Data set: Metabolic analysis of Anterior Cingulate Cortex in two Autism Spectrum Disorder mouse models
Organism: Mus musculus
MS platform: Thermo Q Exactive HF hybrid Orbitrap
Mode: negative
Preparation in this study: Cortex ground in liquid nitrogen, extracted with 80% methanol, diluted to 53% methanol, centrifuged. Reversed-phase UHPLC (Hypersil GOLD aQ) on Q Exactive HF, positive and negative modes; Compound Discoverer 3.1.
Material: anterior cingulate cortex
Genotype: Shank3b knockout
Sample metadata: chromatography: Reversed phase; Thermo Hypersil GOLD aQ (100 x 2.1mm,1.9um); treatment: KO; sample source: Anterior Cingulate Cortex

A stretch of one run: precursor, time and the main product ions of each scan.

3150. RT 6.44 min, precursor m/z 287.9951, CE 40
[53.3554,130]  [59.0140,999]  [94.1945,106]  [96.1824,112]  [97.3236,114]  [184.7562,118]  [227.9738,138]

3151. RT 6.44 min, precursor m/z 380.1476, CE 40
[51.0032,549]  [130.0637,692]  [172.8692,579]  [302.2805,999]  [302.3138,660]  [320.1224,753]  [380.1502,878]

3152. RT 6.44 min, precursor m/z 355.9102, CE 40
[60.9420,393]  [73.8923,455]  [101.1395,601]  [129.9038,558]  [169.1099,422]  [208.8014,483]  [225.1371,544]  [302.2837,999]

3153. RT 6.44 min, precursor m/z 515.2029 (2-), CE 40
[87.6018,914]  [91.6744,818]  [99.2213,999]  [126.5849,925]  [279.4292,894]  [350.1777,807]  [386.9815,767]

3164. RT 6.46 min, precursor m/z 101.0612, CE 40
[99.9262,999]  [100.9262,246]  [100.9340,328]  [101.0611,641]

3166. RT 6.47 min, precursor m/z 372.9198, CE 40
[59.0139,999]  [98.9413,224]  [115.9207,303]  [274.3139,217]

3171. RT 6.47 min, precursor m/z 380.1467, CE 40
[58.0629,949]  [118.1312,940]  [118.8758,997]  [264.7285,999]  [276.2321,899]  [350.1360,997]

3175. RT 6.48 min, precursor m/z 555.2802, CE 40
[73.9548,803]  [111.0025,730]  [133.8618,664]  [150.1636,973]  [160.9769,710]  [184.1740,819]  [284.0080,751]  [555.2818,999]

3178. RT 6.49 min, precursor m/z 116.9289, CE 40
[99.9262,335]  [100.9263,50]  [116.9290,999]

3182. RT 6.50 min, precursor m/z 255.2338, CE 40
[98.8529,5]  [255.2338,999]

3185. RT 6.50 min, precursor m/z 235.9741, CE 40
[59.0140,999]  [60.0174,19]  [191.9845,79]  [208.9513,29]  [235.9743,48]

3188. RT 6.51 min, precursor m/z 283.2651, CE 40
[70.8157,11]  [283.2650,999]

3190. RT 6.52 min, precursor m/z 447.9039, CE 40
[56.8811,505]  [59.1318,487]  [92.5390,613]  [120.4718,488]  [124.4504,509]  [158.6287,576]  [302.2775,999]  [336.6003,551]

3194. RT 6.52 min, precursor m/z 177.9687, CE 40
[59.0141,999]  [76.8816,14]  [90.9239,41]  [91.9213,39]  [91.9313,23]  [108.9243,17]  [177.9698,20]

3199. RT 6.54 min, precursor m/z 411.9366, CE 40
[59.0140,999]  [99.1341,147]  [103.9767,149]  [172.9654,214]  [234.9752,164]  [235.9746,473]  [249.9188,153]  [302.2998,199]

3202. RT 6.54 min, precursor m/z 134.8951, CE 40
[99.9260,63]  [134.8951,999]

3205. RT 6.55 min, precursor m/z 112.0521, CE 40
[58.4102,22]  [112.0520,999]

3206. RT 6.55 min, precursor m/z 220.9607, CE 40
[59.0140,999]  [89.9260,313]  [177.9679,504]

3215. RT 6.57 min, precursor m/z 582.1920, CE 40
[63.0216,980]  [101.8616,859]  [147.1003,883]  [272.0860,999]  [327.0027,984]

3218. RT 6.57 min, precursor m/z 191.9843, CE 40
[59.0141,999]  [107.9263,69]  [149.9367,20]  [150.9353,19]

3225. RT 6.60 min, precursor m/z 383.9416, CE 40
[59.0140,999]  [149.1340,242]  [235.9738,323]  [243.7446,241]

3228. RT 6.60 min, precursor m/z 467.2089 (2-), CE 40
[97.8211,999]  [99.6906,825]  [106.9026,977]  [112.8275,803]  [197.0614,821]  [213.7893,846]  [218.2926,797]  [247.3280,807]

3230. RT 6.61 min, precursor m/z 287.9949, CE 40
[59.0141,999]  [80.9697,122]  [195.8091,126]  [200.9926,165]

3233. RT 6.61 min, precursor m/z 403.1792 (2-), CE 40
[127.0511,999]  [154.0625,578]  [189.7340,329]  [302.2748,575]  [302.3139,551]  [336.6586,263]  [440.5448,289]  [546.2671,379]  [586.9997,290]  [740.0643,266]

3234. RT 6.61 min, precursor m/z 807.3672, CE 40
[101.1302,683]  [121.0616,837]  [202.2227,763]  [238.7677,784]  [451.4228,999]

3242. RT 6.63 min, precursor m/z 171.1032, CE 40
[127.1126,83]  [171.1032,999]

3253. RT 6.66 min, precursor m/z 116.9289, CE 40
[99.9262,341]  [100.9263,49]  [116.9290,999]

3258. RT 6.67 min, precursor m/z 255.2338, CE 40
[106.1242,6]  [255.2338,999]

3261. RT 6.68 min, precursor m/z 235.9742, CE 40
[59.0140,999]  [60.0173,17]  [191.9845,77]  [208.9509,30]  [235.9741,49]

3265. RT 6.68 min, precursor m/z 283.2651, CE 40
[216.1277,5]  [283.2650,999]

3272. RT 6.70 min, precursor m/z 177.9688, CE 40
[52.0338,17]  [59.0141,999]  [70.0851,16]  [90.9238,46]  [91.9218,25]  [91.9319,31]  [129.9039,18]  [150.9357,16]  [151.9530,22]  [177.9689,17]

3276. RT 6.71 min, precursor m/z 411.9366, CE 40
[59.0141,999]  [116.8964,193]  [135.1550,192]  [207.1169,214]  [221.7878,261]  [235.9744,624]  [302.2994,246]  [410.2557,215]

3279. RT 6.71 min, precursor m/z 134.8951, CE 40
[59.9549,14]  [64.9529,12]  [99.9265,57]  [134.8950,999]

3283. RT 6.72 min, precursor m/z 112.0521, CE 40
[51.4344,20]  [63.4563,20]  [97.6223,26]  [112.0520,999]

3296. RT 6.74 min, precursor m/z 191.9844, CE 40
[59.0141,999]  [90.9241,16]  [107.9267,69]  [138.0890,18]  [148.0088,16]  [150.9348,18]

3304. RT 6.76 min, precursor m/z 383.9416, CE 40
[59.0140,999]  [70.9266,274]  [113.1384,289]  [235.9747,668]

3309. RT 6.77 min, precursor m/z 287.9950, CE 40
[55.9520,136]  [59.0140,999]  [80.9665,158]  [177.9408,125]

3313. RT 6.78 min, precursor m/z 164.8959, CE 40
[118.9253,104]  [149.0098,93]  [164.8961,999]

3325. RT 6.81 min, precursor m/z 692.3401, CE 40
[148.8830,579]  [154.0632,908]  [158.9402,605]  [603.8328,613]  [692.3315,999]

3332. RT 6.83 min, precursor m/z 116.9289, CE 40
[99.9262,356]  [99.9462,5]  [100.9262,59]  [116.9290,999]

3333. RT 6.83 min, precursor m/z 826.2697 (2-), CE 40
[126.6025,816]  [182.2272,890]  [197.5286,797]  [208.9081,772]  [334.1473,861]  [929.4459,999]  [1184.8943,947]

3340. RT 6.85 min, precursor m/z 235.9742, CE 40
[59.0140,999]  [60.0175,18]  [191.9846,81]  [208.9509,28]  [235.9741,53]

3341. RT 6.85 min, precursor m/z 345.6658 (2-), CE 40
[58.6786,882]  [71.5594,803]  [86.3638,793]  [139.0331,940]  [154.0630,999]  [158.2984,861]  [199.7846,916]  [512.9850,849]  [582.3268,940]

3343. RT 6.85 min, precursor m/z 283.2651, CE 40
[116.9282,6]  [283.2650,999]

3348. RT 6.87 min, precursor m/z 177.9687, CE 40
[59.0141,999]  [90.9242,37]  [91.9216,21]  [91.9316,33]  [92.9294,17]  [108.9243,25]  [151.9528,36]

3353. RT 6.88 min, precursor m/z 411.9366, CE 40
[59.0140,999]  [163.2121,185]  [231.9138,226]  [234.9772,378]  [235.9744,632]  [302.2781,409]  [302.3160,264]

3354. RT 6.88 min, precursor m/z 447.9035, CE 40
[57.3465,921]  [197.8940,907]  [208.5322,915]  [249.5363,934]  [347.7907,999]

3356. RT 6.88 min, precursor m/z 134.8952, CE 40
[73.0737,12]  [99.9261,54]  [134.8951,999]

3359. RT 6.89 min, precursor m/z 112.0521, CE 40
[63.4576,26]  [75.1653,27]  [112.0521,999]

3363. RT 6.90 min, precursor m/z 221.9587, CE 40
[57.0799,148]  [59.0141,999]  [120.9148,166]  [177.9687,591]

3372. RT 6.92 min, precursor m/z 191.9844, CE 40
[59.0141,999]  [91.9325,16]  [99.9261,18]  [107.9268,53]  [150.9357,23]

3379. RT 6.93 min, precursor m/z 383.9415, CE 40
[59.0141,999]  [114.1009,196]  [207.9800,183]  [222.9725,197]  [235.9742,282]

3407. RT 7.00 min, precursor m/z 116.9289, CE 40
[99.9262,339]  [99.9463,5]  [100.9263,57]  [116.9290,999]

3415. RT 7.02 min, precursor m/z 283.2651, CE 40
[50.9045,6]  [101.1397,6]  [283.2651,999]

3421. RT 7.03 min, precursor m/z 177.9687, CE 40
[59.0141,999]  [90.9236,38]  [91.9217,31]  [91.9318,33]  [108.9241,20]

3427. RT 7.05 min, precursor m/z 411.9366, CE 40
[59.0111,190]  [59.0139,999]  [202.9753,203]  [235.9743,523]

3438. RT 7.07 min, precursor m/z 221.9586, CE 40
[51.2876,165]  [54.7755,158]  [59.0141,999]  [91.3850,157]  [116.1851,188]  [170.8822,170]  [177.9686,590]

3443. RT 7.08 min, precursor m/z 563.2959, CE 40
[154.0626,734]  [400.6731,621]  [435.8480,548]  [563.2919,999]

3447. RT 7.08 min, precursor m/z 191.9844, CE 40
[59.0141,999]  [107.9266,54]  [149.1138,19]  [172.1925,16]

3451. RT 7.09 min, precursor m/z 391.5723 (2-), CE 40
[78.9594,946]  [88.1746,276]  [96.9710,272]  [99.5386,298]  [129.3740,348]  [150.1552,298]  [170.1368,296]  [212.0851,378]  [255.0904,999]  [346.0575,517]

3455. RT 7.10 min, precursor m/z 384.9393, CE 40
[59.0139,999]  [98.8962,239]  [164.2038,233]  [235.9722,377]  [281.0145,247]  [342.9695,281]

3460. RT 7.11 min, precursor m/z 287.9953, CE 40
[59.0140,999]  [158.9401,171]  [243.9177,155]  [265.0311,138]

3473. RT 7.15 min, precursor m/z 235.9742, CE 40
[59.0140,999]  [60.0174,18]  [191.9845,78]  [208.9511,27]  [235.9744,46]

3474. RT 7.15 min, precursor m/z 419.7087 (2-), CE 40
[82.9240,558]  [149.1184,999]  [159.7552,631]  [185.4318,655]  [222.2980,592]  [228.6294,633]  [574.4277,668]  [598.4022,707]  [735.6982,711]

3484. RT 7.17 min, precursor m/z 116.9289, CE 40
[99.9261,345]  [100.9262,66]  [116.9290,999]

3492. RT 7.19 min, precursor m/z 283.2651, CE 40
[104.1203,5]  [116.9284,6]  [283.2650,999]

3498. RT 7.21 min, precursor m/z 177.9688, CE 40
[59.0140,999]  [89.9255,18]  [90.9239,43]  [91.9216,24]  [91.9317,24]  [151.9538,24]

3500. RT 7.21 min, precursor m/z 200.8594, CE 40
[59.0141,396]  [99.9261,999]  [99.9464,13]  [100.9261,31]  [139.1130,15]  [157.0358,26]  [158.8934,13]  [159.0151,11]  [200.8597,663]

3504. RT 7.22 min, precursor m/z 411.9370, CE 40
[59.0139,999]  [182.0494,287]  [235.9734,519]  [349.8755,353]

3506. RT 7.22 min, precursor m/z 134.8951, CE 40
[55.9958,10]  [99.9262,61]  [102.0929,10]  [117.9190,14]  [134.8951,999]

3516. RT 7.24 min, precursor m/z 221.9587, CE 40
[59.0141,999]  [73.0764,197]  [110.0074,174]  [177.9684,437]

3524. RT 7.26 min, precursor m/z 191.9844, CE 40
[59.0141,999]  [76.0961,17]  [80.9699,19]  [90.9241,26]  [107.9268,55]  [133.0731,20]  [149.9382,29]

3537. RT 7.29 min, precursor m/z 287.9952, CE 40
[56.4778,129]  [59.0141,999]  [73.5829,126]  [115.4448,143]  [142.3533,127]  [264.6081,148]

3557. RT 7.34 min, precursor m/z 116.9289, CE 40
[99.9261,360]  [100.9263,67]  [116.9290,999]

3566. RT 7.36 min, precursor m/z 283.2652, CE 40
[107.9117,5]  [116.9288,7]  [283.2650,999]

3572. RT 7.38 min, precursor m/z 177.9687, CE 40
[59.0140,999]  [91.9214,28]  [91.9320,23]  [101.1405,24]  [127.9308,25]  [146.0613,23]  [177.9685,24]

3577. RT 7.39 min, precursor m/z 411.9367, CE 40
[59.0141,999]  [74.9655,176]  [147.1856,211]  [235.9739,575]  [288.1831,241]

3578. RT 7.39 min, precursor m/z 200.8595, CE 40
[59.0140,341]  [99.9262,999]  [100.9262,30]  [157.0362,19]  [200.8598,643]

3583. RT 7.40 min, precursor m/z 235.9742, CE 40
[59.0140,999]  [60.0174,16]  [191.9846,75]  [208.9508,29]  [235.9742,45]

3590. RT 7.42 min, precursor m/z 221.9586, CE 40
[59.0142,999]  [177.9684,741]  [194.7982,181]

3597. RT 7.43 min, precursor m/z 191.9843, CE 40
[59.0141,999]  [85.5157,19]  [90.8276,17]  [91.9315,19]  [96.3722,17]  [107.9266,57]

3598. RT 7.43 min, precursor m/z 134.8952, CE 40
[99.9261,50]  [117.9196,13]  [134.8951,999]

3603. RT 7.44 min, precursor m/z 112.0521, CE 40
[61.1869,23]  [69.4105,24]  [74.1861,27]  [112.0520,999]

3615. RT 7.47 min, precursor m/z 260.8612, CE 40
[130.0180,277]  [142.9255,999]  [242.8498,352]  [260.8619,567]

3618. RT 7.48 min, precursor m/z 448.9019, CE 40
[150.0322,932]  [158.3406,999]

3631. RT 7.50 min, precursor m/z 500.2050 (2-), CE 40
[82.6877,751]  [96.0093,999]  [101.1375,996]  [128.0361,828]  [134.7271,772]  [221.2299,736]  [262.9587,832]  [378.3283,767]  [414.1075,811]  [423.5509,786]

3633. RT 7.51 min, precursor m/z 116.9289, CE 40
[99.9262,348]  [100.9263,71]  [116.9290,999]

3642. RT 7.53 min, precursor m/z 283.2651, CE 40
[165.0166,5]  [205.1360,5]  [283.2650,999]

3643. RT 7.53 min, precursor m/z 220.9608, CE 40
[59.0138,999]  [69.9843,337]  [90.9813,410]  [158.0165,353]  [195.1608,372]

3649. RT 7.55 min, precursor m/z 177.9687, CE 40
[54.2050,17]  [57.3159,18]  [59.0140,999]  [90.9240,48]  [93.4672,22]  [101.1358,19]  [101.1435,18]  [114.3298,20]  [154.6500,20]

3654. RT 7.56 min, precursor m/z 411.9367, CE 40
[59.0140,999]  [67.7459,226]  [73.2931,251]  [235.9746,320]  [253.3972,228]

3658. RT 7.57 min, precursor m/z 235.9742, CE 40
[59.0140,999]  [60.0174,18]  [191.9846,85]  [208.9510,29]  [235.9741,51]

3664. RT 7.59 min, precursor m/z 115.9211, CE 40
[99.9261,430]  [100.9262,14]  [115.9211,999]

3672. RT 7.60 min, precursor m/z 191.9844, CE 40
[59.0140,999]  [107.9267,64]  [155.0224,18]  [174.0241,19]

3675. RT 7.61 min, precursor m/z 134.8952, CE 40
[50.0189,9]  [93.0346,10]  [99.9262,67]  [134.8951,999]

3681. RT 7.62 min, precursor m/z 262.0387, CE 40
[130.0176,565]  [131.0139,999]  [226.2388,453]  [244.0252,420]  [262.0386,551]

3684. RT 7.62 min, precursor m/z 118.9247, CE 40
[99.9257,30]  [101.9243,107]  [101.9306,17]  [118.9249,999]

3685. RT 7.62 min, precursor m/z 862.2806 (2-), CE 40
[169.9557,771]  [174.3820,783]  [222.3369,749]  [264.8729,837]  [602.7961,844]  [1716.8519,999]

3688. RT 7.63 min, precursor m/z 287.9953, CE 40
[59.0141,999]  [63.4557,173]  [90.2205,232]  [91.7227,160]  [160.6702,178]  [164.8881,191]  [173.4384,172]  [269.6430,198]

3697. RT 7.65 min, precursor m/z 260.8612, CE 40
[130.0186,490]  [142.9256,999]  [242.8524,484]  [260.8607,534]
